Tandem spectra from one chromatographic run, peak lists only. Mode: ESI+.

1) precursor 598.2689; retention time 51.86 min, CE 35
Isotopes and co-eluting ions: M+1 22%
strong (>30%): 406.9960 424.8061
medium (5-30%): 230.8796 248.8168 302.9606 320.7373 389.1828 406.3826 565.4307 579.4177 580.3190
weak (<5%): 273.0031 370.7994 421.3562 450.2967 469.4721 562.4434 566.2463

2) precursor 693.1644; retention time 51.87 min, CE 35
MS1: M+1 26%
strong (>30%): 315.1263 563.1890
medium (5-30%): 271.1482 272.1566 299.1475 360.1838 477.2496 609.1638 676.4042 677.3527
weak (<5%): 351.1945 516.3602 519.2468 520.2449 545.2803 548.4507 565.4582 608.1967

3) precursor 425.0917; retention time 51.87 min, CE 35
strong (>30%): 389.2276 407.2358
medium (5-30%): 231.0331 248.7859 263.2011 276.9595 303.0611 348.2347 351.1161 359.9495 362.2385 365.3235 367.3358 388.4706 408.3020 410.1684 416.2534
weak (<5%): 309.1624

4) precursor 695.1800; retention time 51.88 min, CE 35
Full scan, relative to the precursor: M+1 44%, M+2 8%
strong (>30%): 315.1396 563.2134
medium (5-30%): 271.2017 299.0591 477.2017 519.2145 609.1583
weak (<5%): 272.1281 300.1497 351.2526 360.1361 516.4222 520.1890 545.2502 548.3930 565.4461 676.4114 677.4479

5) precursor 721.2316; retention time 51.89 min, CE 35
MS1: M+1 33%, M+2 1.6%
strong (>30%): 271.0622 433.0704
medium (5-30%): 272.0898 434.1191 559.3500
weak (<5%): 313.1368 560.4284 703.3558 704.3710

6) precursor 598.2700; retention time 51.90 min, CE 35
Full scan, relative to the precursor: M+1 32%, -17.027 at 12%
strong (>30%): 389.0118 406.8808 424.9014
medium (5-30%): 231.0139 249.0134 260.8606 302.9376 579.3655 580.4693
weak (<5%): 213.0730 273.1414 320.8388 370.8262 419.2146 421.2982 423.4175 451.2505 565.3099

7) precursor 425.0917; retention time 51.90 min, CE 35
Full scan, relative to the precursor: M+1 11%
strong (>30%): 406.2361 407.1118
medium (5-30%): 231.0914 248.8096 302.9330 320.2622 321.1158 351.3783 389.1635 415.4673 416.4389
weak (<5%): 213.0826 285.1873 379.4619 388.2802 393.0526 396.6513 404.1543

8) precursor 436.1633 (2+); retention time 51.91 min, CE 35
strong (>30%): 362.8700 363.7708 371.8463 398.8875 414.4393 427.4313 428.2113
medium (5-30%): 260.2013 308.2062 372.7706 376.5228 399.8117 405.6256 418.3172 419.2685 564.3265 565.2961 582.1330

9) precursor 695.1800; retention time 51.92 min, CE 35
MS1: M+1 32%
strong (>30%): 315.1863 563.2241
medium (5-30%): 299.1447 316.2994 564.2261 609.1625
weak (<5%): 271.1237 300.0956 447.2930 477.1895 519.1851 545.2635 566.3334 610.1804 651.2111 677.2879

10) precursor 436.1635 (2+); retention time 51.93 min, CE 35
strong (>30%): 362.8575 363.7818 371.8858 398.9102 414.3561 427.4383 428.2131
medium (5-30%): 260.1979 308.2100 320.3392 372.7771 376.1925 399.8069 418.2684 546.3369 564.2572 565.4017 582.4227

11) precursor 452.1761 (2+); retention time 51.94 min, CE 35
strong (>30%): 308.1532 362.7812 371.7347 378.7444 387.7713 414.6887 436.3015 443.2564 596.2621
medium (5-30%): 334.3128 336.3528 391.4472 427.3954 433.3410 434.4286 435.4991 443.9152 564.2493

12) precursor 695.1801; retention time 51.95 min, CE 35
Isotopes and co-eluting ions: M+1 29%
strong (>30%): 315.1494 563.1992
medium (5-30%): 299.1380 316.2088 564.2540 609.2075
weak (<5%): 271.1896 300.2042 447.2759 477.1540 478.2398 519.1838 520.1778 545.2463 610.2545 651.2013 677.2785

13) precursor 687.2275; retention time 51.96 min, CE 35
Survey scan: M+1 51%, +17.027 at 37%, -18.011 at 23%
strong (>30%): 540.2632 668.3223 669.3267
medium (5-30%): 334.1737 388.4235 433.0614 453.4485 522.4124 558.2152 594.3103 607.3247 613.7252 625.3647 642.8397 643.5823 651.1874 653.9175 677.2361

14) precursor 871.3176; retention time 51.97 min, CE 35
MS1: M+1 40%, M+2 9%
strong (>30%): 435.3724 564.2948 724.3596 742.3188 827.3649 853.4015
medium (5-30%): 502.4174 565.3687 595.2664 680.3771 698.4584 725.4400 743.4516 791.4915 809.3716 810.4860 828.5176 854.5162

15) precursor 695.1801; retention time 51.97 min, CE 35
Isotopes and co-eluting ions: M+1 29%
strong (>30%): 315.1664 316.1711 564.2071
medium (5-30%): 299.1129 300.1248 317.0988 478.1683 520.2628 563.2701 565.2145 610.1999
weak (<5%): 301.1620 477.1420 609.2233 611.2834 652.2689 678.3015 679.4546

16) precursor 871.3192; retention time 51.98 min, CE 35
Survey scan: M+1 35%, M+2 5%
strong (>30%): 435.2979 564.3937 724.4620 742.3191 827.4551 853.3477
medium (5-30%): 502.4363 546.4421 562.3358 563.6057 680.4639 698.3880 741.5801 791.3689 796.2737 809.4069 810.4887 852.4190

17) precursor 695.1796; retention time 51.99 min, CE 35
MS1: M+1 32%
strong (>30%): 315.2057 316.2442 564.2823
medium (5-30%): 299.1096 300.1368 317.2147 478.1583 520.1622 563.3035 565.2305 610.2481 678.3141
weak (<5%): 301.0759 448.2148 609.3810 611.3093 652.3943 679.4995

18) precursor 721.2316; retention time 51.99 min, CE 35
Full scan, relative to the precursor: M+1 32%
strong (>30%): 271.0860 272.0679 434.1224
medium (5-30%): 273.0647 433.1146 435.1990 559.4684 560.3621 561.3248
weak (<5%): 301.2108 313.2115 416.2902 542.1525 543.4334 629.2110 679.6133 704.3510 705.4965

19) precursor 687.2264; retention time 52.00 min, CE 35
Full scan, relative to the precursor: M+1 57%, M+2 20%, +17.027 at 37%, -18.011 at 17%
strong (>30%): 668.3800 669.1819
medium (5-30%): 353.1096 422.2913 429.0075 455.1467 501.1463 508.8306 523.4495 540.3260 558.1718 566.5261 575.4258 604.4329 625.3787 646.8332 651.2166 655.4322

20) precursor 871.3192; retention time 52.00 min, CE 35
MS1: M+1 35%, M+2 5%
strong (>30%): 435.2605 564.2797 724.4174 742.2823 827.3549 853.4449
medium (5-30%): 436.2910 565.3288 566.3054 613.3670 698.3544 725.4301 743.3803 791.3889 809.4299 810.4227 828.4105 854.3619

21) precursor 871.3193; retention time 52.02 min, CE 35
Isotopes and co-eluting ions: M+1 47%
strong (>30%): 564.1507 724.3272 742.2811 827.3295 853.5048
medium (5-30%): 435.3174 502.4453 546.3224 562.4487 613.1791 680.3486 698.4406 741.3505 791.4942 809.3777 810.3618 852.4767
weak (<5%): 417.3853

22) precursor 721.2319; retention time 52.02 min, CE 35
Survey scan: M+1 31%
strong (>30%): 271.0554 272.1261 433.1328 434.2054
medium (5-30%): 273.2072 435.1931 560.2654 561.3401 704.2289
weak (<5%): 301.1454 313.0354 389.8237 416.2584 542.4998 559.2929 593.8575 686.5316 705.4042

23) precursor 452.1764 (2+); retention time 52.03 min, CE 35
strong (>30%): 378.7011 387.7886
medium (5-30%): 308.0856 336.2530 362.8088 371.6977 414.6920 436.2538 443.1503 596.4471
weak (<5%): 379.3145 415.3273 420.8304 427.2665 434.3691 435.4987 443.8167 645.3077

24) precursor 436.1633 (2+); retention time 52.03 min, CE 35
strong (>30%): 308.1359 362.8282 363.7724 371.8761 372.7321 398.6963 427.3764
medium (5-30%): 260.2729 299.4583 320.1929 321.1611 376.1210 399.5265 414.2912 418.3711 428.3851 546.4216 564.3724

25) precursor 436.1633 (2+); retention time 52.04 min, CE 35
strong (>30%): 363.9458 372.5935 428.1793
medium (5-30%): 145.0582 299.6971 308.1885 321.1211 363.3381 373.2998 399.5240 405.8410 428.8573 566.3840 582.2526
weak (<5%): 274.1421 400.2948 419.2284 565.4185

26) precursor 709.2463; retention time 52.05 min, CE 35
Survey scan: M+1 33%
strong (>30%): 665.4166 691.5736
medium (5-30%): 401.3303 436.1288 447.2222 559.1749 567.3762 576.7335 627.6663 636.4089 638.3184 639.6471 648.2672 655.8648 664.6564 666.4194 674.5234 690.5477

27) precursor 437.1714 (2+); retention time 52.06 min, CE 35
strong (>30%): 363.6886 372.7600 428.3257
medium (5-30%): 299.7419 308.1968 321.0699 364.3849 399.5052 400.3007 582.2287
weak (<5%): 145.0498 274.1332 321.8416 390.6116 405.7450 419.3762 565.2297 566.2452

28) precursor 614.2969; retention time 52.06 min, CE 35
strong (>30%): 289.3401 539.3235 595.3848 596.3552
medium (5-30%): 179.1008 325.3165 339.2811 357.1335 418.2311 435.3456 441.2166 449.3965 459.2745 467.4005 521.3880 564.4973 568.3158 578.2897

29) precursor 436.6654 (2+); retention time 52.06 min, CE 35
strong (>30%): 362.6897 363.6577 371.7993 372.7097 398.9270 427.3985
medium (5-30%): 260.1922 299.7605 308.2419 320.3939 321.2371 399.7686 404.9601 414.4797 418.2899 428.3713 546.3666 564.3344

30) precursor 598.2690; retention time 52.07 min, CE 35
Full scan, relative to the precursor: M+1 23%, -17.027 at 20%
strong (>30%): 406.8795 424.8381
medium (5-30%): 230.9762 231.9659 248.8784 303.0040 389.0371 389.9604 407.9112 423.6621 425.9050 469.3080 519.2259 580.5440
weak (<5%): 249.8966 261.0943 427.2360 555.2910

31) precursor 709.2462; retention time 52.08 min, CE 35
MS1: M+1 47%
strong (>30%): 665.2830 691.4938
medium (5-30%): 401.4068 422.1152 433.6928 489.1100 509.3024 523.4562 525.9614 530.2236 644.5676 647.6147 649.8146 666.6467 679.2717 681.9277 690.4839 692.6416

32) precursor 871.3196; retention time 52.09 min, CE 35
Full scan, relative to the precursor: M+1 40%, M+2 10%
strong (>30%): 565.3550 597.4542 615.4844 726.4731 743.6069 744.3636 828.4894 854.6414 855.4186
medium (5-30%): 435.2780 436.2947 564.2798 566.2538 614.6365 708.5106 725.6873 742.6261 810.4621

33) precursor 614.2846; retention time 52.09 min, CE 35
strong (>30%): 289.2463 435.3142 467.3372 539.3281 564.3803 595.3906 596.3909
medium (5-30%): 179.0502 307.2921 325.1739 339.1890 418.4014 441.3567 449.3347 521.3057 563.7181 568.2491 578.2298

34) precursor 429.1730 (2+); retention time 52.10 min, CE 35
strong (>30%): 355.6437 364.7541 391.7187
medium (5-30%): 129.9485 179.1118 291.4515 313.2618 327.2340 356.3530 363.7947 410.4595 411.4080 420.5764 421.4020 550.3228 581.3932 584.2911 599.3009

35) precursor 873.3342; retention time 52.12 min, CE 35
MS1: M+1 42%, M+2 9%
strong (>30%): 597.2988 615.2737 726.4356 744.3840 855.4479
medium (5-30%): 564.4100 565.4041 566.4427 708.4568 725.5849 742.5934 743.4047 810.4523 811.4764 828.3431 829.4018 837.5294 854.3965

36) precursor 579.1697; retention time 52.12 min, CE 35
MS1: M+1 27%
strong (>30%): 285.1200 447.1788
weak (<5%): 417.2628 560.5806 561.3760

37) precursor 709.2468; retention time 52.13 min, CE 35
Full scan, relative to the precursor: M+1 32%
strong (>30%): 635.4047 665.5920 666.4489 674.3980 691.4512 692.4622 693.3516
medium (5-30%): 323.0304 402.4131 433.1724 552.4708 564.5844 572.5598 583.3345 600.2940 607.2835 617.3113 675.3093

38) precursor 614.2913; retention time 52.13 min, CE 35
strong (>30%): 289.1889 441.2835 467.2879 539.3445 595.4768 596.3083
medium (5-30%): 179.1570 307.1833 325.2854 357.1163 420.3635 435.3182 449.3389 459.2930 485.3189 564.3059 578.2433 597.2914

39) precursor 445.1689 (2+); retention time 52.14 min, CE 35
strong (>30%): 371.7447 436.2607
medium (5-30%): 308.1246 362.8594 380.6009 407.6671 427.2900 435.4315 564.3255
weak (<5%): 298.6161 307.1702 320.1719 329.2193 334.2568 370.8047 398.7204 426.2552 582.3947

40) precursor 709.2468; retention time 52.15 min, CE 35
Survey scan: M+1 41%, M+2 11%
strong (>30%): 599.4799 635.4335 666.4385 674.3783 691.4848 692.3795 693.4348
medium (5-30%): 503.4299 547.3977 581.3432 583.4677 617.3820 618.3993 644.7103 649.6914 665.4564 675.4249 679.0724

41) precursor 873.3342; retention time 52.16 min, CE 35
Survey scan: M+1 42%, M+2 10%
strong (>30%): 615.3176 726.3770 744.3779 855.4675
medium (5-30%): 597.3086 598.3647 616.4661 708.3390 727.4531 745.3484 856.3742
weak (<5%): 437.4040 564.3271 566.4086 669.3719 798.6007 829.4718 837.3761

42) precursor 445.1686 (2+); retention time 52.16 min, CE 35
strong (>30%): 371.6681 436.2592
medium (5-30%): 308.2034 362.6985 372.2785 380.7407 398.7192 407.7075 435.5335 564.3165
weak (<5%): 307.1279 320.3937 329.1717 363.3849 379.8524 426.3966 427.1592 595.3163

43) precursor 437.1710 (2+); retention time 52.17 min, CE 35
strong (>30%): 363.9197 372.8762
medium (5-30%): 299.8032 321.3738 364.8298 373.7924 399.8801 428.5101
weak (<5%): 130.0452 300.7327 308.2969 322.2569 400.7193 405.8362 429.3924 566.2104 568.3452 598.3061

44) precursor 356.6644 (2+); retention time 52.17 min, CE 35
strong (>30%): 129.9964 292.1918 319.2717 348.1476
medium (5-30%): 159.0719 219.1823 240.6397 283.3151 292.7923 325.2922 338.2492 348.7633 425.1686 437.2777 554.3524 565.3711 566.3779 583.3441

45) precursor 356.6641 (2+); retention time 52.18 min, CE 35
strong (>30%): 130.0140 292.2965 319.3291 348.2412
medium (5-30%): 158.9716 219.1238 240.7223 283.1144 283.8287 325.3165 338.2766 425.2203 437.2163 554.2807 565.3952 566.3502 583.3165
weak (<5%): 339.1785

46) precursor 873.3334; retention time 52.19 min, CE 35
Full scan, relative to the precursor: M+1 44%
strong (>30%): 597.3371 615.3417 726.3907 744.3290 855.4296
medium (5-30%): 616.4286 708.4163 727.4765 745.3995 856.3998
weak (<5%): 419.3139 566.0049 598.2954 651.3873 669.4468 798.4987 829.4230 837.4108

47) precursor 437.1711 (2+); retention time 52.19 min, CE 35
strong (>30%): 363.9207 372.7151 373.3528
medium (5-30%): 299.8371 321.3814 364.8596 399.8647 428.5157
weak (<5%): 283.8347 308.2920 322.2141 400.8283 405.9361 429.4071 566.2578 567.3081 568.3547 598.2936

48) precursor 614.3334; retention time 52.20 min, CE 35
strong (>30%): 441.2226 459.2856 539.3943 595.4091 596.3248
medium (5-30%): 179.0148 318.3672 417.1995 420.3361 435.2800 449.3332 466.8679 467.4752 485.2961 494.2106 564.3950 568.4469 597.3034

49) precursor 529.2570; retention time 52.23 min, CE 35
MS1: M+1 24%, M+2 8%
strong (>30%): 471.3689 511.2388
medium (5-30%): 261.2168
weak (<5%): 249.1004 251.1262 356.2435 374.2341 382.3537 400.2775 464.8095 466.1138 483.2337 485.4440 493.2775 499.2385 512.1666 513.3145 520.0046

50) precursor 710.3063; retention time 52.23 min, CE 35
strong (>30%): 666.4756
medium (5-30%): 291.3461 388.1786 583.2242 635.3625 648.3752 649.5349 665.6812 674.3932 691.5764 692.4016 693.4243
weak (<5%): 563.5175 564.2503 565.2474 600.4781 617.5042 675.4088

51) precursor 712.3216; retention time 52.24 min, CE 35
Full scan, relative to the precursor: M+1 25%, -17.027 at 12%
strong (>30%): 565.3948 566.2874 583.2831 667.4447 694.3902 695.3699
medium (5-30%): 548.4807 584.2872 668.5707 676.3314 677.4113 693.3203
weak (<5%): 450.1229 536.3602 547.3010 554.5106 585.2298 636.4926

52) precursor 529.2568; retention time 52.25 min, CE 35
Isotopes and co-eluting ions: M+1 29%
strong (>30%): 471.2933 511.3167
medium (5-30%): 261.1927
weak (<5%): 249.1389 251.1648 342.2893 356.2269 374.2900 382.2554 400.2089 408.3394 453.3946 466.1003 485.3759

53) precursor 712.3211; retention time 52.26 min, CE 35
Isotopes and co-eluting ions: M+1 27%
strong (>30%): 565.3814 566.3384 583.3951 694.3734 695.3194
medium (5-30%): 450.1672 536.4406 548.3559 584.2867 667.4066 668.4935 676.3654 677.4820
weak (<5%): 437.0060 549.2590 554.3187 582.2274 636.3029

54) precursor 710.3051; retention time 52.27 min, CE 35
strong (>30%): 666.3790
medium (5-30%): 583.4025 635.4817 648.5459 674.3903 691.4861 692.4231
weak (<5%): 370.2748 388.3501 563.5898 564.2271 581.4493 607.5004 617.4388 647.8124 671.9474 693.3207 701.8341

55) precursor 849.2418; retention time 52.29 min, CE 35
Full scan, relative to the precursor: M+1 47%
strong (>30%): 271.0866 519.1692 831.1755
medium (5-30%): 433.1055 565.3163 583.2955 763.3697 787.2186 813.4103
weak (<5%): 313.1062 367.2330 371.3817 475.1191 493.1999 574.9454 643.2833 719.2029 833.1457

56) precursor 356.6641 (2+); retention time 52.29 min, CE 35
strong (>30%): 292.2762 319.4105 348.3318
medium (5-30%): 130.0283 158.9446 219.0845 240.7806 283.3573 325.3428 425.2701 437.3615 554.2601 565.4230 566.4156 583.5358
weak (<5%): 293.3050 349.3118 555.3625

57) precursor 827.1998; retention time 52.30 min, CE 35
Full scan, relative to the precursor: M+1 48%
strong (>30%): 271.1023 519.2801
medium (5-30%): 433.1625 579.1100 809.3127
weak (<5%): 291.0797 309.1004 467.2294 475.3197 556.7393 557.3482 561.1153 651.3432 703.3245 741.2187 746.3795 783.1109 808.4328

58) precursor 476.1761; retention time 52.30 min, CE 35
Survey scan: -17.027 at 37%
strong (>30%): 211.0442
medium (5-30%): 170.0565 179.0595 319.2252 405.2926 423.2509 441.0478 458.2983 459.0541
weak (<5%): 146.9621 155.0369 209.1443 223.2108 301.1908 337.1594 410.8891 457.3403 467.2850

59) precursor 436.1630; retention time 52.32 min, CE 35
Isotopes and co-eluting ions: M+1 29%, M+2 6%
strong (>30%): 362.7699 427.3164
medium (5-30%): 260.2769 308.2081 371.7375 398.6719 418.2824
weak (<5%): 129.9644 233.2909 320.1406 337.2075 353.6884 372.3453 375.7186 376.3736 389.8765 399.3893 417.2752

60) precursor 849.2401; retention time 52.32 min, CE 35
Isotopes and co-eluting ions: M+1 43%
strong (>30%): 271.1580 519.1655 831.2885
medium (5-30%): 565.1675 583.3947 763.2368 787.3176 813.3139 830.4324
weak (<5%): 367.2807 433.0767 475.3072 539.3314 574.3604 597.4022 601.3832 745.1094 762.2305

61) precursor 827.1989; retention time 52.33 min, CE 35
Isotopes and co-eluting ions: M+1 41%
strong (>30%): 271.1489 519.1773
medium (5-30%): 433.1661 579.3253
weak (<5%): 291.1209 308.8148 313.3248 475.1646 557.1269 561.1946 651.2175 697.3839 702.7626 722.2774 741.0644 765.4996 808.7427 809.5463

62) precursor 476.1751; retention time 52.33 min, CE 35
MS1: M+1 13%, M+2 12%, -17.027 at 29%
strong (>30%): 211.0614
medium (5-30%): 155.0677 170.0038 179.0647 319.1601 405.2458 423.1584 440.9863 458.3722 459.1815
weak (<5%): 146.9977 223.2391 266.2090 301.1804 343.2932 411.9048 457.2617 466.9013

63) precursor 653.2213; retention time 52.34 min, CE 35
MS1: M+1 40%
strong (>30%): 271.0445 272.0771 520.2309
medium (5-30%): 273.1590 379.3051 519.3082 521.2032 566.1652
weak (<5%): 323.0927 378.2158 380.3218 404.1887 434.1229 475.1755 476.1655 567.0958 634.3921 635.3290

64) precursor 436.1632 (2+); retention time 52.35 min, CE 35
strong (>30%): 427.3105
medium (5-30%): 308.0608 362.7401 371.6580 398.7938 418.4358 564.3207
weak (<5%): 178.9616 260.2458 262.3359 353.8726 375.7036 376.3924 389.6387 417.3436 552.2701 724.4119 742.4584

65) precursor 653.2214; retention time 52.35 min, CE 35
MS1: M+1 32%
strong (>30%): 271.0874 272.0860 520.2043
medium (5-30%): 273.1844 378.2225 379.2451 380.3311 519.1847 521.2903 566.1425 635.3798
weak (<5%): 311.2086 404.2708 433.2636 434.1440 476.1968 609.4158 634.3334

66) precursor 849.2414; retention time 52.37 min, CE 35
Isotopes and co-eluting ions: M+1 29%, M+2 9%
strong (>30%): 271.1168 519.2009 831.3079
medium (5-30%): 433.2560 520.2827 565.2088 583.2379 787.2302 832.3677
weak (<5%): 272.1331 475.3148 501.3352 547.2332 764.4894 788.3624 795.0563 813.2496 814.3740

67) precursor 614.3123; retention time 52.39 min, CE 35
strong (>30%): 595.5435 596.3211
medium (5-30%): 357.1660 384.9200 418.5085 420.3019 424.4562 435.4391 438.4131 441.4036 459.4274 467.1052 489.2858 582.2388 586.4380 599.0384 605.7387 606.4575

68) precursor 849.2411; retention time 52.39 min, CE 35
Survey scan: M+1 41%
strong (>30%): 271.0281 519.1536 831.1948
medium (5-30%): 433.1778 520.1843 565.2076 583.1896 787.2443 813.1999 832.1880
weak (<5%): 272.0646 367.1707 475.2585 601.2903 763.1721 788.2720 795.4341 814.1907

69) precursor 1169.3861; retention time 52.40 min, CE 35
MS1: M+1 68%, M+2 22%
strong (>30%): 671.3569 803.2651 1121.6027 1125.5906 1151.8146
medium (5-30%): 456.5148 587.5342 771.4933 1031.4404

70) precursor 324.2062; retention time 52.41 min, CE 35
strong (>30%): 268.1989
weak (<5%): 212.0518 306.1830

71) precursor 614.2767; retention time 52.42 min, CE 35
strong (>30%): 595.4625 596.4391
medium (5-30%): 241.9253 317.9738 435.1515 441.2233 467.7344 485.4144 520.2917 553.5548 554.4457 564.2665 569.5078 570.4254 578.4860 594.8436 597.3984 599.2912

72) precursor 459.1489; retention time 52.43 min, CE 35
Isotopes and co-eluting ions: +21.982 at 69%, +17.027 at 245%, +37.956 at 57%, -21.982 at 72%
strong (>30%): 183.0481 209.1342 223.1187 301.0956 319.1647 385.6813 394.8480 423.1653 441.1844 449.8454
medium (5-30%): 211.0999 287.1483 308.1836 337.1590 421.9629 436.3497 440.2622 443.3159

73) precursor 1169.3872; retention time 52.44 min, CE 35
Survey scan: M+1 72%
strong (>30%): 651.5919 728.3350 815.5776 957.2786 1013.9771 1124.9237 1125.5645
medium (5-30%): 426.5194 686.9324 899.6233

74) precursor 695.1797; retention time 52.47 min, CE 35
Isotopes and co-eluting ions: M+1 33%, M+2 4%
strong (>30%): 315.1509 563.1412
medium (5-30%): 299.1091
weak (<5%): 271.1195 300.0678 357.2419 447.3316 477.2057 519.1041 609.3531 676.4189 677.3173

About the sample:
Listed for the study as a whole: Petroselinum crispum, blank sample
Mass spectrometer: LTQ-FT (Thermo Fisher Scientific)
This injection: organism: Petroselinum crispum; cultivar: Paramount; tissue: root
Dataset: LC-MS analysis of parsley
